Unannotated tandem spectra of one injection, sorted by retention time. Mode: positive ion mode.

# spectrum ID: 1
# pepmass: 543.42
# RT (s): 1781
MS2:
227.2005  100; 228.2039  86
229.2064  12
END

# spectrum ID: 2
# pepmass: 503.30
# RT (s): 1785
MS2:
113.0600  3; 117.0914  2
121.0650  2; 125.0001  12
130.1592  3; 133.0860  7
165.0910  2; 169.0261  6
227.2001  2; 421.1327  2
501.3398  100
END

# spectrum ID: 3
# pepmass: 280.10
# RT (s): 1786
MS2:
72.9378  2; 81.0705  2
90.9483  3; 95.0861  2
116.9637  2; 118.9429  22
131.9871  2; 136.9533  15
149.0234  67; 150.0268  7
160.9896  48; 161.9922  3
177.0050  4; 179.0002  100
180.0026  7; 197.0108  3
230.8683  2
END

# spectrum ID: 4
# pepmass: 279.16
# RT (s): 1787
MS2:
90.9482  3; 95.0861  2
116.9637  2; 118.9429  21
136.9532  14; 149.0234  67
150.0266  6; 158.9943  2
160.9895  49; 161.9919  3
177.0050  5; 179.0001  100
180.0025  6; 197.0107  3
230.8682  2
END

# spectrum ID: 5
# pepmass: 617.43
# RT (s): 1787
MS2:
133.0861  30; 134.0895  2
147.0807  5; 149.0236  4
149.0960  3; 157.0861  5
157.1225  7; 165.0910  6
173.0597  3; 175.0963  3
175.1331  10; 177.1129  5
227.2004  100; 228.2039  72
228.2292  3; 229.2064  21
230.2092  8; 233.1742  4
247.2055  11; 248.2086  3
291.2319  8; 292.2348  2
307.2634  5; 309.2020  9
310.2059  2; 312.1445  2
323.1859  2; 323.2584  5
329.1713  3; 332.3146  6
557.2162  5
END

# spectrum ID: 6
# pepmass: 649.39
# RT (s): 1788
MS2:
149.0233  1; 157.1223  2
173.0597  1; 175.0754  1
175.1329  4; 177.1116  1
227.2005  2; 307.2625  1
516.4046  1; 647.3929  2
649.3923  100
END

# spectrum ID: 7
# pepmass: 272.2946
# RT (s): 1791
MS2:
55.0550  5; 57.0707  45
58.0660  29; 62.0608  55
67.0550  4; 69.0706  12
71.0863  47; 72.0451  12
73.0290  3; 81.0705  10
83.0862  10; 85.1018  24
89.0602  4; 90.0555  21
93.0705  4; 95.0861  13
97.1017  9; 99.0809  7
101.0602  8; 103.0759  4
107.0860  3; 109.1016  8
111.0444  13; 121.1015  5
123.1171  5; 129.0549  4
129.0912  3; 135.1169  4
157.0859  5; 209.1537  4
213.9227  3; 244.2634  28
245.2667  5; 254.2476  12
254.2838  8; 272.2944  100
END

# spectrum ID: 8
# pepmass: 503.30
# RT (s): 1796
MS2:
113.0602  3; 115.0756  2
117.0913  3; 121.0649  3
125.0000  14; 130.1592  3
133.0860  10; 165.0913  2
169.0260  6; 403.1234  2
421.1331  3; 501.3398  100
END

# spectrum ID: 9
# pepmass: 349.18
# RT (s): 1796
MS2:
87.0447  10; 89.0603  5
98.9847  11; 113.0600  3
143.0526  6; 176.9894  2
185.0632  87; 186.0663  9
187.0581  4; 227.2006  100
228.2040  14; 349.1820  3
END

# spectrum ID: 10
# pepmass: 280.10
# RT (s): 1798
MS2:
72.9378  2; 90.9483  3
95.0860  2; 116.9636  2
118.9429  21; 136.9532  15
149.0234  62; 150.0267  7
160.9895  48; 161.9920  3
177.0051  4; 179.0002  100
180.0027  7; 197.0107  3
END

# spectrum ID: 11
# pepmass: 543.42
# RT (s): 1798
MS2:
227.2005  100; 228.2039  88
229.2065  12
END

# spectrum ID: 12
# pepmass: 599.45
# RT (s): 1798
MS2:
133.0860  5; 147.1015  2
157.1219  2; 171.1381  3
175.1329  3; 225.1848  14
227.2004  100; 228.2037  19
241.1796  12; 241.2157  3
242.1821  2
END

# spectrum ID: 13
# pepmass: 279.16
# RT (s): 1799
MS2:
69.0707  2; 72.9377  2
81.0705  3; 83.0862  2
89.9405  2; 90.9482  3
95.0861  4; 109.1016  2
113.0600  2; 116.9637  2
118.9429  19; 131.9870  2
136.9533  15; 149.0234  97
150.0267  9; 158.9942  2
160.9895  46; 161.9921  3
177.0051  5; 179.0001  100
180.0026  6; 197.0106  3
230.8683  4
END

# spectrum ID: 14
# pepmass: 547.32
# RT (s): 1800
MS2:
121.0649  3; 125.0000  5
133.0860  8; 165.0910  3
169.0260  3; 247.2056  4
291.2316  4; 403.1233  3
421.1334  5; 545.3658  100
END

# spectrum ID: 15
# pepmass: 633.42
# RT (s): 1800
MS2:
131.0703  1; 133.0861  9
135.0805  1; 147.0804  2
149.0235  1; 149.0961  1
157.0858  1; 163.1119  1
165.0911  2; 169.0258  1
173.0596  1; 175.0749  1
175.0978  1; 177.1125  2
209.1167  1; 227.2005  12
228.2039  11; 229.2067  6
230.2092  2; 247.2054  6
248.2088  1; 291.2316  7
292.2348  1; 299.0621  1
307.2628  1; 309.2019  1
323.2585  1; 329.1708  1
633.4183  100
END

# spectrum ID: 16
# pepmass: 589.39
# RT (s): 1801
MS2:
133.0860  2; 157.0860  1
165.0909  1; 227.2004  14
228.2038  17; 229.2066  9
230.2086  3; 247.2059  2
291.2312  2; 589.3920  100
END

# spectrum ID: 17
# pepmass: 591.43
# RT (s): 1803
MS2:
133.0861  4; 157.0860  3
247.2057  3; 291.2315  3
589.3921  100
END

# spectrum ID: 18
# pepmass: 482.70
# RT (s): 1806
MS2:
104.1074  7; 113.0600  3
117.0913  3; 133.0859  4
184.0733  16; 227.2004  100
228.2038  39; 229.2063  6
END

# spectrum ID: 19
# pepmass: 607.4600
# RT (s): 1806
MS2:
130.1591  2; 133.0860  17
169.0260  14; 173.0594  2
175.0752  3; 175.1329  3
177.1121  4; 213.0523  5
227.2007  6; 257.0783  3
301.1037  2; 307.2614  4
323.2574  2; 591.3498  3
605.3662  100
END

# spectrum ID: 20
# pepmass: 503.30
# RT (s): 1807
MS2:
113.0600  4; 117.0913  3
121.0651  5; 125.0000  14
130.1593  3; 133.0859  12
165.0912  4; 169.0258  7
177.0884  14; 177.1113  2
193.1198  4; 227.1996  2
247.2056  3; 281.1719  3
291.2315  3; 313.2733  3
421.1331  2; 501.3394  100
END

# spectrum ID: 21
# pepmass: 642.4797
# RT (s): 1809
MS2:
59.0500  4; 87.0446  3
89.0603  20; 113.0601  3
133.0860  7; 171.1380  3
227.2007  5; 255.2318  100
256.2351  20
END

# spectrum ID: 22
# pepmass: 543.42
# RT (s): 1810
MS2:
227.2005  100; 228.2038  81
229.2065  11
END

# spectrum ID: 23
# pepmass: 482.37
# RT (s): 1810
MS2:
104.1074  8; 115.0757  3
117.0912  5; 133.0860  5
184.0732  18; 223.0633  3
227.2003  100; 228.2036  40
229.2063  5; 299.0617  3
END

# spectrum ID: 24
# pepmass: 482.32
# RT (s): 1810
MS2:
104.1074  8; 113.0600  2
115.0757  2; 117.0913  4
133.0860  5; 184.0734  18
223.0635  2; 227.2005  100
228.2039  44; 229.2065  5
299.0612  2
END

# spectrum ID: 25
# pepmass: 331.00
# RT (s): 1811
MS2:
74.0608  4; 98.9847  100
122.0815  15; 174.9922  6
176.9892  4; 223.0636  5
225.0426  2; 227.2004  13
284.2946  9
END

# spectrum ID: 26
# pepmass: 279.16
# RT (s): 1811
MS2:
81.0705  2; 90.9482  3
95.0861  3; 118.9429  19
136.9533  15; 149.0234  68
150.0266  6; 158.9943  3
160.9895  49; 161.9920  3
177.0052  5; 179.0001  100
180.0024  6; 197.0106  3
230.8681  2
END

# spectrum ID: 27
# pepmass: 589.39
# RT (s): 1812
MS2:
125.0001  1; 129.0548  1
133.0860  9; 147.0804  2
149.0960  1; 157.0859  8
165.0911  3; 169.0258  1
175.0966  2; 175.1329  1
177.1123  2; 209.1169  1
227.2004  14; 228.2039  16
229.2066  10; 230.2092  4
247.2056  7; 248.2084  1
291.2318  6; 292.2354  1
327.2888  2; 589.3922  100
END

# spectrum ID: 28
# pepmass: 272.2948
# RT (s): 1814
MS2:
55.0552  5; 57.0708  59
58.0660  39; 62.0609  99
67.0550  3; 69.0707  12
71.0863  54; 72.0452  10
81.0706  9; 83.0862  9
85.1018  38; 89.0604  3
90.0556  11; 93.0704  3
95.0861  13; 97.1019  7
99.0810  3; 101.0602  4
103.0759  4; 107.0860  4
109.1016  7; 111.0446  10
113.0967  3; 115.0756  6
119.0858  3; 121.1014  3
123.1169  5; 129.0550  3
135.1170  4; 143.0708  4
209.1531  4; 244.2635  27
245.2666  5; 254.2478  12
254.2841  9; 272.2945  100
END

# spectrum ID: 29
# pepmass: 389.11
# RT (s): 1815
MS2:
89.0603  10; 101.0602  3
129.0547  3; 133.0861  7
149.0234  100; 149.0439  4
167.0337  6; 167.0555  7
223.0636  17; 224.0649  3
225.0427  15; 226.0441  3
227.0219  2; 227.2004  70
285.0096  5; 299.0615  14
300.0622  4; 355.0695  8
356.0710  3
END

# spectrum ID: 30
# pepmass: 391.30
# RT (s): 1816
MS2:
89.0605  2; 149.0234  100
149.0439  3; 150.0267  9
167.0340  7; 167.0554  4
223.0636  9; 224.0644  3
225.0427  11; 226.0432  3
227.2005  68; 228.2039  11
285.0107  2; 299.0617  9
300.0624  3; 301.0586  3
355.0692  4
END

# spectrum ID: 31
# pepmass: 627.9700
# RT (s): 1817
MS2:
227.2004  100; 228.2038  14
255.2316  11; 256.2349  4
END

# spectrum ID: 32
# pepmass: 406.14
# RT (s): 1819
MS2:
149.0233  6; 149.0448  4
167.0553  9; 223.0635  25
224.0642  5; 225.0424  11
225.0615  2; 226.0432  2
227.2003  100; 299.0612  14
300.0618  5; 301.0593  2
END

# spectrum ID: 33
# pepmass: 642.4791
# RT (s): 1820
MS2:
89.0603  16; 133.0861  5
171.1381  2; 255.2317  100
256.2351  19
END

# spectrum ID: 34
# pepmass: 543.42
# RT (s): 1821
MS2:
227.2005  100; 228.2039  90
229.2065  11
END

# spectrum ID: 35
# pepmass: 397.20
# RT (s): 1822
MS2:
89.0603  5; 107.0859  2
119.0858  7; 133.0650  3
133.0860  2; 135.0805  8
207.1015  2; 227.2005  54
228.2039  100; 229.2066  13
END

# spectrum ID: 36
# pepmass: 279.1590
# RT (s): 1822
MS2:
57.0707  15; 69.0706  2
72.9378  3; 81.0705  3
83.0861  2; 89.9404  2
90.9482  7; 95.0861  3
109.1016  2; 113.0600  2
116.9475  3; 116.9636  2
118.9428  52; 131.9872  2
134.9580  2; 136.9532  44
148.9911  2; 149.0233  81
150.0266  7; 158.9941  2
160.9894  52; 161.9920  3
177.0051  5; 179.0001  100
180.0023  6; 197.0106  3
227.2003  3; 230.8680  3
END

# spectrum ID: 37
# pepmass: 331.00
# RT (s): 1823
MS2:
74.0607  2; 87.0447  2
98.9847  100; 122.0814  7
174.9922  5; 176.9891  5
223.0636  5; 225.0424  2
227.2004  15; 284.2945  8
END

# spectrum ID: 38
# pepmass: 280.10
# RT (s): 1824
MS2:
69.0706  2; 81.0705  2
83.0862  2; 90.9483  3
95.0861  2; 97.1017  2
116.9637  2; 118.9429  21
135.0806  2; 136.9533  16
149.0234  64; 150.0267  7
160.9895  47; 161.9919  3
177.0051  4; 179.0002  100
180.0026  7; 197.0107  3
227.2004  2; 230.8682  3
END

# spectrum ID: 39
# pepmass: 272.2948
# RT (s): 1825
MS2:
55.0551  5; 57.0707  58
58.0660  42; 59.0500  3
62.0608  92; 67.0550  5
69.0707  11; 71.0863  50
72.0451  15; 72.0896  3
81.0705  9; 83.0861  10
85.1018  32; 89.0603  4
90.0555  13; 93.0705  3
95.0861  12; 97.0655  3
97.1017  8; 103.0757  5
107.0860  3; 109.1016  6
111.0445  4; 111.1171  3
119.0858  3; 121.1016  5
123.1170  5; 133.1013  3
135.1168  3; 209.1537  4
244.2633  33; 245.2667  7
254.2472  14; 254.2838  10
255.2514  3; 272.2944  100
END

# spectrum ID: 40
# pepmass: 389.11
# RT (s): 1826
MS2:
89.0603  13; 101.0601  3
129.0547  3; 133.0860  9
149.0234  100; 149.0443  6
167.0338  7; 167.0556  13
223.0636  29; 224.0641  6
225.0427  29; 226.0434  5
227.0220  4; 227.2004  70
281.0512  2; 285.0095  7
299.0615  25; 300.0621  7
301.0591  4; 355.0699  8
356.0701  3
END

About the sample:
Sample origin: Theonella swinhoei
MS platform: Q Exactive
Preparation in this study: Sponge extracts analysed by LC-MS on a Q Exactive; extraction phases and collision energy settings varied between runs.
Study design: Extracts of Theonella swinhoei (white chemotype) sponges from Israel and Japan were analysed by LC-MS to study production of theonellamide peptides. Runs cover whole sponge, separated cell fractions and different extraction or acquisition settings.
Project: Theonella swinhoei (white chemotype)
